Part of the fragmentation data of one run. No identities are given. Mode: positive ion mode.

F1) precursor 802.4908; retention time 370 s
-----
223.981		5
445.209		35
532.221		22
532.238		15
715.445		14
715.465		22
802.490		100
-----

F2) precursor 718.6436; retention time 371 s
-----
125.000		4
184.073		100
185.076		28
700.580		7
716.300		2
-----

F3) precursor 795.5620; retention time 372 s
-----
184.965		8
202.978		2
261.214		1
262.051		54
579.514		2
579.534		10
700.260		4
700.295		3
778.561		2
778.597		6
795.571		100
-----

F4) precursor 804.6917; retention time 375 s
-----
184.073		16
413.267		19
414.269		23
715.292		2
717.586		100
804.693		6
-----

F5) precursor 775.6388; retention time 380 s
-----
184.073		19
715.460		5
717.591		100
775.645		19
-----

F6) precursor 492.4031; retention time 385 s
-----
60.088		2
88.113		3
101.111		8
102.129		80
251.054		15
363.174		14
419.236		22
475.296		17
492.405		100
-----

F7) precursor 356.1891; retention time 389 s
-----
73.031		5
121.062		34
133.089		7
227.128		100
251.911		5
283.169		26
339.261		23
356.187		76
-----

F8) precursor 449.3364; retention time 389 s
-----
59.063		23
328.982		1
389.030		4
449.340		100
-----

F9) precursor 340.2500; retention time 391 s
-----
98.975		100
-----

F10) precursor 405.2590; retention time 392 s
-----
405.172		14
405.226		23
405.244		25
405.263		100
405.308		5
-----

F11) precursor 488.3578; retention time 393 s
-----
359.204		6
359.217		7
471.338		52
488.359		100
-----

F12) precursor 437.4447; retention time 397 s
-----
88.112		59
149.018		22
149.027		29
150.023		13
256.959		100
256.982		18
279.168		74
336.166		30
350.338		10
392.294		65
395.218		33
437.445		35
-----

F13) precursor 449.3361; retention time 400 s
-----
59.063		38
344.954		3
449.334		100
-----

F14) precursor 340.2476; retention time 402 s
-----
57.071		1
73.030		9
98.975		10
102.130		7
171.084		2
201.923		6
211.094		35
219.922		2
220.031		6
340.252		100
-----

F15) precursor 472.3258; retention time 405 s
-----
315.169		5
315.182		29
472.321		100
-----

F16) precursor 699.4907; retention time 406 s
-----
579.529		12
579.554		9
601.511		35
699.494		100
-----

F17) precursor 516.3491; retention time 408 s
-----
133.081		7
149.101		1
165.088		4
233.190		6
277.210		3
277.229		5
359.189		3
359.207		12
359.234		3
471.340		11
516.350		100
-----

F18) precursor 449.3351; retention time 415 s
-----
59.064		49
449.339		100
-----

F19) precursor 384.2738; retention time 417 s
-----
73.030		4
89.064		4
121.065		5
121.072		1
227.116		2
227.131		12
255.130		17
384.270		100
-----

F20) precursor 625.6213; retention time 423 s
-----
74.099		22
264.266		23
413.272		2
516.504		2
534.497		6
534.526		70
538.313		10
552.531		22
552.549		9
608.395		19
625.619		100
-----

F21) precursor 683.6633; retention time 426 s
-----
86.101		10
132.076		10
132.138		100
334.241		2
534.514		9
579.549		25
-----

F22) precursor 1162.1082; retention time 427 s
-----
59.062		4
534.528		2
558.540		3
610.587		100
844.770		5
1108.030		3
1126.031		19
1142.025		2
1162.121		11
-----

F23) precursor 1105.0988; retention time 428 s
-----
264.269		14
265.273		6
516.516		6
517.518		7
534.526		100
535.530		97
552.537		33
553.538		41
-----

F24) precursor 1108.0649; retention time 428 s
-----
264.273		6
265.277		11
266.278		8
516.523		4
517.516		4
518.524		8
519.535		3
534.525		47
535.529		96
535.573		4
536.534		97
537.537		70
538.532		13
538.552		3
552.537		13
553.538		37
554.541		50
555.545		39
556.544		7
557.540		3
1108.079		100
-----

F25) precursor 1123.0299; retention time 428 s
-----
571.507		16
571.532		3
847.273		100
847.777		11
1123.036		71
-----

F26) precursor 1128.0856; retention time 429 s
-----
574.517		58
575.521		100
576.523		57
-----

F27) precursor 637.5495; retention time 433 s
-----
59.063		6
620.323		1
637.552		100
-----

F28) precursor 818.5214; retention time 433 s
-----
281.051		3
355.072		3
371.105		2
432.220		4
445.197		5
488.257		3
506.265		2
715.461		14
737.447		2
756.094		2
758.498		100
818.515		43
-----

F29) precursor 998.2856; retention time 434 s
-----
207.028		1
221.083		2
223.073		1
266.998		1
281.049		5
341.020		8
355.069		19
369.117		1
371.099		20
429.088		11
429.113		1
445.118		16
503.105		9
503.132		1
519.145		4
577.108		2
577.143		1
579.531		1
963.249		14
963.288		1
998.289		100
-----

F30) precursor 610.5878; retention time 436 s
-----
59.062		11
184.072		5
610.592		100
-----

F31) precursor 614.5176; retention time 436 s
-----
83.088		4
100.112		14
100.125		2
224.953		4
281.011		7
295.021		1
459.017		5
563.347		14
579.363		8
614.519		100
-----

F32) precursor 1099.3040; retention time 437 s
-----
579.529		60
720.535		13
720.564		10
851.461		27
1099.294		100
-----

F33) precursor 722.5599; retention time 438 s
-----
579.536		11
580.538		19
581.541		100
722.560		61
-----

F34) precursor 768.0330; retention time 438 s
-----
186.078		34
579.532		82
582.540		22
768.031		100
-----

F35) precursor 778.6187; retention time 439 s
-----
59.061		4
327.290		2
579.537		100
720.549		62
743.610		6
-----

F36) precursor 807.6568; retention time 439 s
-----
579.536		100
580.544		2
720.552		80
807.656		59
-----

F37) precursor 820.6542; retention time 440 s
-----
184.073		13
760.504		2
762.599		100
820.652		21
-----

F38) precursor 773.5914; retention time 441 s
-----
184.073		14
492.341		4
601.519		7
725.507		15
730.436		3
762.600		100
763.611		3
773.592		22
-----

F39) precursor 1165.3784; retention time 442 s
-----
601.516		4
725.508		10
784.584		100
785.586		6
1165.377		61
-----

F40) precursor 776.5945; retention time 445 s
-----
185.075		2
445.202		19
446.208		17
498.361		3
579.523		6
579.546		9
585.548		3
591.356		4
601.525		9
609.255		3
669.367		4
709.523		6
715.459		16
716.465		100
725.509		14
726.518		2
758.507		3
767.623		7
768.613		55
769.593		3
774.105		4
776.589		90
-----

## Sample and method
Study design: Study of how chronic exercise training and an acute exercise session affect metabolic risk factors and adipose tissue in overweight adults. Adipose tissue was sampled before and one hour after a 1 h exercise session. Pooled plasma, lipid standards and experiment pools serve as controls.
Run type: standard
Method: QTOF positive mode
Material: lipid standards
Project: Metabolomics Workbench ST000777 - GNPS - Metabolic Adaptations to Chronic and Acute Exercise in Overweight Adults (ATX-Study) preliminary data
